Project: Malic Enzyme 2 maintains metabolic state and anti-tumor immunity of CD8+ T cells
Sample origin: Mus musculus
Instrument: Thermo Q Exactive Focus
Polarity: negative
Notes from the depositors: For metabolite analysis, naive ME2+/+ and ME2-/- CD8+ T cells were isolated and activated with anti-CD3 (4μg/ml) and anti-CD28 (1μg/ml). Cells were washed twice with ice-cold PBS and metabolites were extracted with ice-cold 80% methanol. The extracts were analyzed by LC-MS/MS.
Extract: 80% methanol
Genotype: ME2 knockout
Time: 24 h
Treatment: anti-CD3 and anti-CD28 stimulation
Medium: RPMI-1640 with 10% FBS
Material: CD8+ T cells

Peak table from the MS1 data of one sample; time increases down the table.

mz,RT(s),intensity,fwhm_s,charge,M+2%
322.951,878,1.6e6,13,-,-
588.864,878,1.6e6,6,-,-
768.719,878,1.5e6,6,-,-
574.890,878,1.5e6,9,-,-
752.829,878,1.5e6,7,-,-
316.060,878,1.4e6,7,-,-
670.826,878,1.3e6,6,-,-
872.788,878,1.1e6,7,-,-
569.886,878,1.1e6,7,-,-
327.051,878,1.0e6,6,-,-
552.825,878,9.3e5,6,-,-
439.024,878,7.8e5,6,-,-
618.833,878,7.4e5,5,-,-
358.945,878,7.0e5,13,-,-
558.895,879,1.8e6,6,-,-
834.832,879,1.8e6,7,-,-
186.939,879,1.8e6,11,-,-
569.928,879,1.7e6,7,-,-
610.930,879,1.6e6,7,-,-
398.022,879,1.3e6,5,-,-
539.917,879,1.2e6,9,-,-
544.943,879,1.1e6,14,-,-
681.901,879,1.1e6,9,-,-
916.835,879,1.1e6,8,-,-
640.898,879,9.9e5,8,-,-
656.893,879,9.4e5,12,-,-
648.928,879,9.2e5,7,-,-
796.876,879,8.9e5,10,-,-
733.892,879,7.2e5,6,-,-
678.875,879,6.8e5,5,-,-
632.912,879,6.1e5,7,-,-
580.919,880,2.3e6,6,-,-
618.937,880,2.0e6,20,-,-
508.939,880,1.8e6,8,-,-
662.922,880,1.6e6,12,-,-
621.921,880,1.6e6,12,-,-
236.031,880,1.4e6,6,-,-
112.986,880,1.3e6,34,-,-
426.936,880,1.2e6,13,-,-
566.924,880,1.0e6,9,-,-
221.031,880,8.9e5,9,-,-
154.028,882,1.9e6,6,-,-
938.901,882,1.9e6,13,-,-
590.943,882,1.7e6,16,-,-
596.955,882,1.6e6,16,-,-
703.924,882,1.5e6,6,-,-
902.924,882,1.5e6,29,-,-
454.931,882,1.4e6,17,-,-
199.171,882,1.4e6,157,-,-
738.918,882,1.2e6,13,-,-
621.962,882,1.2e6,20,-,-
340.016,882,1.2e6,8,-,-
529.945,882,9.9e5,11,-,-
372.928,882,9.2e5,15,-,-
714.914,882,7.4e5,10,-,-
401.912,882,7.3e5,6,-,-
424.978,882,4.8e5,5,-,-
422.019,882,4.6e5,5,-,-
363.956,883,2.0e6,8,-,-
536.935,883,1.9e6,12,-,-
281.953,883,1.7e6,6,-,-
485.004,883,1.4e6,31,-,-
393.988,883,1.4e6,6,-,-
527.880,883,1.1e6,7,-,-
611.948,883,1.1e6,18,-,-
505.897,883,9.8e5,6,-,-
539.959,883,9.2e5,23,-,-
774.977,883,8.7e5,34,-,-
290.003,883,8.3e5,5,-,-
320.998,883,7.6e5,24,-,-
423.894,883,6.2e5,6,-,-
691.885,883,5.9e5,6,-,-
713.951,884,2.3e6,9,-,-
341.974,884,1.9e6,7,-,-
509.949,884,1.6e6,10,-,-
311.985,884,1.5e6,10,-,-
208.000,884,1.3e6,7,-,-
529.999,884,1.3e6,8,-,-
795.955,884,1.1e6,6,-,-
447.996,884,1.1e6,6,-,-
557.995,884,8.7e5,6,-,-
685.935,884,8.4e5,13,-,-
779.920,884,8.0e5,14,-,-
171.028,884,7.5e5,14,-,-
609.882,884,7.1e5,5,-,-
616.961,884,6.7e5,8,-,-
923.985,884,6.0e5,5,-,-
142.996,884,5.7e5,5,-,-
673.453,884,5.6e5,10,-,-
726.937,885,1.5e6,11,-,-
612.003,885,1.4e6,7,-,-
734.952,885,1.3e6,9,-,-
767.938,885,1.2e6,13,-,-
900.023,885,1.1e6,8,-,-
475.992,885,1.0e6,5,-,-
644.934,885,8.1e5,13,-,-
694.006,885,7.3e5,7,-,-
657.458,885,6.7e5,10,-,-
314.969,885,6.3e5,12,-,-
429.024,885,6.1e5,11,-,-
331.000,886,2.3e6,48,-,-
633.957,886,2.2e6,25,-,-
672.946,886,2.2e6,17,-,-
652.949,886,1.7e6,15,2,-
818.020,886,1.6e6,10,-,-
666.947,886,1.2e6,6,-,-
808.940,886,1.0e6,15,-,-
469.950,886,9.7e5,25,-,-
592.453,886,8.0e5,13,-,-
791.942,886,7.1e5,22,-,-
819.472,886,7.0e5,10,-,-
204.971,886,4.6e5,8,-,-
841.981,886,4.3e5,5,-,-
705.973,887,1.5e6,21,-,-
842.975,887,1.2e6,13,-,-
580.961,887,1.2e6,24,-,-
715.458,887,9.9e5,10,-,-
864.947,887,8.6e5,22,-,-
574.953,887,8.5e5,13,-,-
625.946,887,7.8e5,12,-,-
656.915,887,7.3e5,10,-,-
643.985,887,7.2e5,23,-,-
696.467,887,5.5e5,9,-,-
598.956,887,5.4e5,14,-,-
697.958,889,2.2e6,21,-,-
918.955,889,1.8e6,29,-,-
478.976,889,1.7e6,47,-,-
820.921,889,1.7e6,13,-,-
413.004,889,1.7e6,47,-,-
637.968,889,1.5e6,10,-,-
879.966,889,1.2e6,34,-,-
604.476,889,1.1e6,14,-,-
615.955,889,1.1e6,14,-,-
890.943,889,1.0e6,10,-,-
358.996,889,9.6e5,30,-,-
521.971,889,7.9e5,14,-,-
761.473,889,6.5e5,23,-,-
731.952,889,6.3e5,9,-,-
758.955,889,6.3e5,9,-,-
70.328,889,6.0e5,25,-,-
79.440,889,5.7e5,7,-,-
210.008,889,5.6e5,11,-,-
837.918,889,5.5e5,8,-,-
700.940,890,1.9e6,20,-,-
809.484,890,1.8e6,6,-,-
755.957,890,1.7e6,16,2,-
128.005,890,1.6e6,18,-,-
873.944,890,1.1e6,15,-,-
584.943,890,9.0e5,15,-,-
682.974,890,7.3e5,40,-,-
764.977,890,5.6e5,10,-,-
412.994,890,5.6e5,16,-,-
912.953,890,5.5e5,13,-,-
872.454,890,5.3e5,10,-,-
283.029,890,4.6e5,8,-,-
656.957,891,2.1e6,23,-,-
693.951,891,1.4e6,13,-,-
713.961,891,1.4e6,9,-,-
633.455,891,9.4e5,21,-,-
961.969,891,8.9e5,9,-,-
698.459,891,8.9e5,18,-,-
116.973,891,8.3e5,54,-,-
329.988,891,8.3e5,13,-,-
624.471,891,7.8e5,7,-,-
849.942,891,7.5e5,18,2,-
143.024,891,6.9e5,18,-,-
676.952,891,6.8e5,15,-,-
76.256,891,5.7e5,15,-,-
845.968,891,5.2e5,13,-,-
779.961,892,2.3e6,13,1,-
463.013,892,2.2e6,19,-,-
562.972,892,2.0e6,19,-,-
456.018,892,1.9e6,43,-,-
931.985,892,1.8e6,33,-,-
538.021,892,1.7e6,39,-,-
902.965,892,1.7e6,7,-,-
735.942,892,1.5e6,9,-,-
305.034,892,1.3e6,7,-,-
719.971,892,1.2e6,7,-,-
545.017,892,1.2e6,18,-,-
825.976,892,1.1e6,17,-,-
943.967,892,1.1e6,39,2,-
984.927,892,9.5e5,17,-,-
654.479,892,9.4e5,8,-,-
643.485,892,8.9e5,14,-,-
212.075,892,8.7e5,40,-,-
919.961,892,8.7e5,37,-,-
523.002,892,8.4e5,26,-,-
609.962,892,8.3e5,10,-,-
699.002,892,7.4e5,8,-,-
746.975,892,7.3e5,16,-,-
223.013,892,7.2e5,7,-,-
563.474,892,5.7e5,7,-,-
803.963,892,4.8e5,7,-,-
620.968,892,4.8e5,7,-,-
738.959,893,2.3e6,21,-,-
664.972,893,1.8e6,23,2,-
684.489,893,1.1e6,9,-,-
807.992,893,7.9e5,31,-,-
628.478,893,5.7e5,11,-,-
820.964,894,2.3e6,26,-,-
396.973,894,1.8e6,36,-,-
768.481,894,1.4e6,29,2,-
817.941,894,1.0e6,18,-,-
772.953,894,8.6e5,14,-,-
702.972,894,8.3e5,24,-,-
157.124,894,7.9e5,61,-,-
174.993,894,6.7e5,15,-,-
96.757,894,6.2e5,17,-,-
600.970,894,4.7e5,10,-,-
695.479,894,4.4e5,8,-,-
645.477,896,1.6e6,14,-,-
678.969,896,1.3e6,26,-,-
716.961,896,6.6e5,22,-,-
381.010,897,1.9e6,31,-,-
582.969,897,1.5e6,13,-,-
761.015,897,1.5e6,5,-,-
782.944,897,1.2e6,29,-,-
248.997,897,1.0e6,40,-,-
760.972,897,9.9e5,22,-,-
821.463,897,8.9e5,19,-,-
751.984,897,8.0e5,8,-,-
907.979,897,7.9e5,7,-,-
871.994,897,6.7e5,14,-,-
843.477,897,5.7e5,8,-,-
129.006,897,5.4e5,18,-,-
155.033,897,5.2e5,31,-,-
495.007,898,1.6e6,45,-,-
772.994,898,1.5e6,32,-,-
780.463,898,1.1e6,23,-,-
784.974,898,9.9e5,14,-,-
276.992,898,8.2e5,32,-,-
388.023,898,7.4e5,16,-,-
830.993,898,7.1e5,24,-,-
577.011,898,4.5e5,8,-,-
727.480,899,2.1e6,32,2,-
884.019,899,1.8e6,29,-,-
802.517,899,8.8e5,11,-,-
703.029,899,6.5e5,18,-,-
810.486,899,3.8e5,6,-,-
168.043,900,1.7e6,10,-,-
428.069,900,1.6e6,13,-,-
674.078,900,1.3e6,13,-,-
554.041,900,1.0e6,27,-,-
756.081,900,9.8e5,8,-,-
707.987,900,9.5e5,13,-,-
838.085,900,7.5e5,11,-,-
314.969,900,5.3e5,7,-,-
387.040,901,2.2e6,27,-,-
861.964,901,2.1e6,18,-,-
703.013,901,1.4e6,11,-,-
526.926,901,1.4e6,13,-,-
242.080,901,1.4e6,11,-,-
966.022,901,9.5e5,27,-,-
739.461,901,9.1e5,32,-,-
494.996,901,8.4e5,33,-,-
346.065,901,7.6e5,7,-,-
82.004,901,7.2e5,32,-,-
605.005,901,6.2e5,32,-,-
645.978,901,6.2e5,24,-,-
171.103,901,6.0e5,15,-,-
510.072,902,1.7e6,13,-,-
592.075,902,1.5e6,15,-,-
305.037,902,1.5e6,9,-,-
891.486,902,1.2e6,31,-,-
390.035,902,9.6e5,27,-,-
813.017,902,9.2e5,27,-,-
504.944,902,7.5e5,6,-,-
652.893,902,6.1e5,9,-,-
387.132,902,5.6e5,25,-,-
731.993,904,1.8e6,21,-,-
305.012,904,1.8e6,26,-,-
690.991,904,1.5e6,33,-,-
970.994,904,1.3e6,16,-,-
388.023,904,1.1e6,29,-,-
826.518,904,1.1e6,23,-,-
141.061,904,9.4e5,33,-,-
709.022,904,7.9e5,30,-,-
100.334,904,7.0e5,32,-,-
948.982,904,5.1e5,8,-,-
749.491,904,4.3e5,8,-,-
813.996,905,1.4e6,29,-,-
627.019,905,1.1e6,40,-,-
803.963,905,9.0e5,6,-,-
632.992,905,8.8e5,33,-,-
340.991,905,8.2e5,16,-,-
831.037,905,8.2e5,19,-,-
320.998,905,7.0e5,15,-,-
305.097,905,6.3e5,41,-,-
912.997,905,5.7e5,10,-,-
706.474,905,5.1e5,10,-,-
127.997,905,4.7e5,22,-,-
873.986,906,2.2e6,23,-,-
866.978,906,1.4e6,9,-,-
587.000,906,9.3e5,17,-,-
932.487,906,8.8e5,30,-,-
961.968,906,8.4e5,13,-,-
954.041,906,8.1e5,21,-,-
715.020,906,7.3e5,11,-,-
903.468,906,6.2e5,9,-,-
691.493,906,5.8e5,18,-,-
832.944,906,4.8e5,9,-,-
850.484,907,1.4e6,9,-,-
920.505,907,1.1e6,19,-,-
575.496,907,9.2e5,34,-,-
440.999,907,8.5e5,42,-,-
630.911,907,6.9e5,16,-,-
386.999,907,4.7e5,13,-,-
374.014,908,2.2e6,41,-,-
387.042,908,2.1e6,40,-,-
961.551,908,1.8e6,23,-,-
838.501,908,1.6e6,30,-,-
756.041,908,1.4e6,6,-,-
223.027,908,1.1e6,16,-,-
907.979,908,1.1e6,15,-,-
913.040,908,9.9e5,24,-,-
915.991,908,8.5e5,9,-,-
70.449,908,8.4e5,31,-,-
763.464,908,7.3e5,8,-,-
345.009,908,5.7e5,11,-,-
225.024,909,2.1e6,37,-,-
879.547,909,2.1e6,25,-,-
874.487,909,1.4e6,22,-,-
797.499,909,1.2e6,18,-,-
784.031,909,1.2e6,33,-,-
732.494,909,1.0e6,21,-,-
881.051,910,2.0e6,31,-,-
823.009,910,1.6e6,24,-,-
802.016,910,1.5e6,21,-,-
616.498,910,1.5e6,24,2,-
927.972,910,1.1e6,23,-,-
895.999,910,1.0e6,27,-,-
956.492,910,9.2e5,19,-,-
744.515,910,8.2e5,18,-,-
636.044,910,7.8e5,26,-,-
797.068,910,6.4e5,25,-,-
511.028,910,5.3e5,15,-,-
615.954,910,4.8e5,9,-,-
806.988,912,2.2e6,38,-,-
925.021,912,1.4e6,7,-,-
718.048,912,1.3e6,25,-,-
73.000,912,1.3e6,37,-,-
82.111,912,1.2e6,35,-,-
789.991,912,8.5e5,31,-,-
662.011,912,5.7e5,21,-,-
860.996,913,2.2e6,17,-,-
727.521,913,2.0e6,19,-,-
715.496,913,1.1e6,13,-,-
725.989,913,1.0e6,38,-,-
635.992,913,9.8e5,30,-,-
472.038,913,8.6e5,9,-,-
845.968,913,7.7e5,19,-,-
76.256,913,6.7e5,6,-,-
821.030,913,6.2e5,10,-,-
117.258,913,5.6e5,32,-,-
770.978,913,4.4e5,9,-,-
529.034,913,4.2e5,7,-,-
411.991,914,2.2e6,45,-,-
914.988,914,2.2e6,19,2,-
920.004,914,2.1e6,33,-,-
781.005,914,2.0e6,14,-,-
936.998,914,1.4e6,29,-,-
892.030,914,1.2e6,21,-,-
669.480,914,9.7e5,32,-,-
843.519,914,9.1e5,23,-,-
755.956,914,4.8e5,9,-,-
944.510,915,2.0e6,22,-,-
885.966,915,1.3e6,26,-,-
608.987,915,8.4e5,7,-,-
973.029,916,2.1e6,17,-,-
673.992,916,1.9e6,21,-,-
888.991,916,1.8e6,33,1,-
649.990,916,1.6e6,11,-,-
785.015,916,1.6e6,25,2,-
851.028,916,1.5e6,18,-,-
947.033,916,1.5e6,27,-,-
955.990,916,1.4e6,17,-,-
292.011,916,1.3e6,21,-,-
863.008,916,1.2e6,13,2,-
645.017,916,1.1e6,29,-,-
728.023,916,1.0e6,21,-,-
961.506,916,1.0e6,30,-,-
686.520,916,9.7e5,30,-,-
743.973,916,9.1e5,15,-,-
91.223,916,9.0e5,34,-,-
340.991,916,8.2e5,15,-,-
773.496,916,7.8e5,39,-,-
637.968,916,7.2e5,9,-,-
966.523,916,6.8e5,13,-,-
855.500,916,6.0e5,13,-,-
729.976,916,5.7e5,7,-,-
688.974,916,5.6e5,21,-,-
740.505,916,5.0e5,11,-,-
222.974,916,4.7e5,10,-,-
724.985,917,2.3e6,39,-,-
627.977,917,2.0e6,26,-,-
838.546,917,1.9e6,17,-,-
854.996,917,1.8e6,13,-,-
88.561,917,1.7e6,31,-,-
826.017,917,1.7e6,11,-,-
